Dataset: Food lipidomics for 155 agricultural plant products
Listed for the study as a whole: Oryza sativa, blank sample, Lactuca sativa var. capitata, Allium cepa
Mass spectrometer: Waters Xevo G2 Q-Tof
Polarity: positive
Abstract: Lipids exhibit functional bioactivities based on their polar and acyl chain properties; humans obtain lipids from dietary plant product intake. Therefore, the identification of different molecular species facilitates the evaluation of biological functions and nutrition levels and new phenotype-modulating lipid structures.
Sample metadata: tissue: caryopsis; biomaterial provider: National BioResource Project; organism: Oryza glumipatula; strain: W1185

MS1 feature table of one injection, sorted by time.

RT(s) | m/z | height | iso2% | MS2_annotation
514 | 1014.869 | 4.9e3 | - |
516 | 898.783 | 2.6e6 | 18 | TG 54:5, C57H100O6 [M+NH4]+
516 | 939.808 | 6.6e4 | 25 | C59H107N2O6+
516 | 899.628 | 1.2e4 | - |
516 | 900.654 | 1.0e4 | - |
516 | 899.932 | 9.7e3 | - |
516 | 987.650 | 3.8e3 | - |
516 | 969.827 | 3.5e3 | - |
516 | 1028.876 | 3.1e3 | - |
518 | 834.750 | 1.2e4 | - | TG 49:2, C52H96O6 [M+NH4]+
518 | 796.738 | 7.1e3 | - |
518 | 912.795 | 6.8e3 | - |
518 | 904.742 | 6.7e3 | - |
520 | 822.751 | 8.3e4 | 17 | TG 48:1, C51H96O6 [M+NH4]+
520 | 860.765 | 2.1e4 | - | C54H102NO6+
520 | 924.794 | 1.3e4 | - | TG 56:6, C59H102O6 [M+NH4]+
522 | 886.781 | 1.8e4 | - | C56H104NO6+
522 | 864.784 | 3.5e3 | - |
524 | 862.782 | 6.8e3 | - |
524 | 870.700 | 2.2e3 | - |
524 | 979.849 | 2.0e3 | - |
526 | 848.767 | 2.8e6 | 17 | TG 50:2, C53H98O6 [M+NH4]+
526 | 889.793 | 7.0e4 | 20 | C55H105N2O6+
526 | 965.847 | 4.7e3 | - |
526 | 920.805 | 2.7e3 | - |
528 | 888.795 | 3.9e3 | - |
531 | 874.784 | 3.9e6 | 18 |
531 | 915.811 | 7.2e4 | 21 | C57H107N2O6+
531 | 875.158 | 5.7e4 | - |
531 | 875.671 | 5.4e4 | - |
531 | 990.866 | 4.9e3 | - |
531 | 1004.890 | 2.9e3 | - |
531 | 1005.879 | 2.9e3 | - |
531 | 879.740 | 2.8e3 | - |
533 | 880.747 | 2.9e3 | - |
533 | 930.832 | 2.3e3 | - |
535 | 900.687 | 4.9e4 | - |
535 | 991.671 | 4.1e3 | - |
535 | 1016.901 | 3.0e3 | - |
537 | 900.800 | 3.1e6 | 18 |
537 | 941.826 | 6.8e4 | 22 |
537 | 903.157 | 1.7e4 | - |
537 | 901.129 | 1.6e4 | - |
537 | 971.843 | 4.2e3 | - |
537 | 970.838 | 4.2e3 | - |
537 | 1017.884 | 3.5e3 | - |
537 | 836.770 | 3.0e3 | - |
539 | 905.759 | 1.1e4 | - |
539 | 914.816 | 5.5e3 | - |
539 | 921.724 | 4.6e3 | - |
541 | 926.816 | 1.1e5 | 28 | TG 56:5, C59H104O6 [M+NH4]+
541 | 862.785 | 2.7e4 | 22 | TG 51:2, C54H100O6 [M+NH4]+
543 | 391.284 | 5.9e3 | - |
543 | 931.777 | 2.9e3 | - |
545 | 824.769 | 2.4e5 | 17 |
545 | 888.800 | 2.7e4 | - | TG 53:3, C56H102O6 [M+NH4]+
545 | 865.799 | 1.3e4 | - |
545 | 967.856 | 2.8e3 | - |
547 | 891.811 | 5.5e4 | 21 |
547 | 855.743 | 7.9e3 | - |
547 | 980.886 | 2.7e3 | - |
547 | 871.715 | 2.3e3 | - |
549 | 850.785 | 2.2e6 | 17 |
551 | 878.702 | 1.2e4 | - |
551 | 577.519 | 4.9e3 | - |
551 | 1007.905 | 2.5e3 | - |
551 | 881.757 | 2.4e3 | - |
553 | 876.800 | 3.6e6 | 18 | TG 52:2, C55H102O6 [M+NH4]+
553 | 917.826 | 6.9e4 | 20 | C57H109N2O6+
553 | 877.176 | 4.7e4 | - |
553 | 877.124 | 2.1e4 | - |
553 | 992.875 | 5.8e3 | - |
553 | 967.663 | 2.5e3 | - |
558 | 902.813 | 3.1e6 | 18 | TG 54:3, C57H104O6 [M+NH4]+
558 | 943.839 | 6.4e4 | 23 | C59H111N2O6+
558 | 903.199 | 3.2e4 | - |
558 | 904.695 | 2.1e4 | - |
558 | 903.962 | 1.6e4 | - |
558 | 1018.892 | 5.5e3 | 25 |
558 | 903.519 | 4.3e3 | - |
558 | 991.682 | 3.2e3 | - |
558 | 1032.915 | 3.0e3 | - |
560 | 692.633 | 7.0e3 | - |
560 | 972.859 | 4.1e3 | - |
562 | 907.772 | 1.1e4 | - |
562 | 923.746 | 3.6e3 | - |
564 | 864.797 | 2.1e4 | 18 | TG 51:1, C54H102O6 [M+NH4]+
564 | 707.651 | 1.7e4 | 3 |
564 | 409.383 | 1.4e4 | - |
568 | 928.830 | 2.2e5 | 23 | TG 56:4, C59H106O6 [M+NH4]+
568 | 890.816 | 2.5e4 | 21 | TG 53:2, C56H104O6 [M+NH4]+
568 | 969.857 | 1.1e4 | 29 |
568 | 956.848 | 3.2e3 | - |
570 | 933.785 | 9.1e3 | 20 |
570 | 949.759 | 4.4e3 | - |
570 | 383.367 | 3.9e3 | - |
570 | 956.861 | 3.3e3 | - |
572 | 680.633 | 2.2e4 | - |
574 | 692.633 | 7.3e3 | - |
574 | 916.833 | 6.6e3 | - |
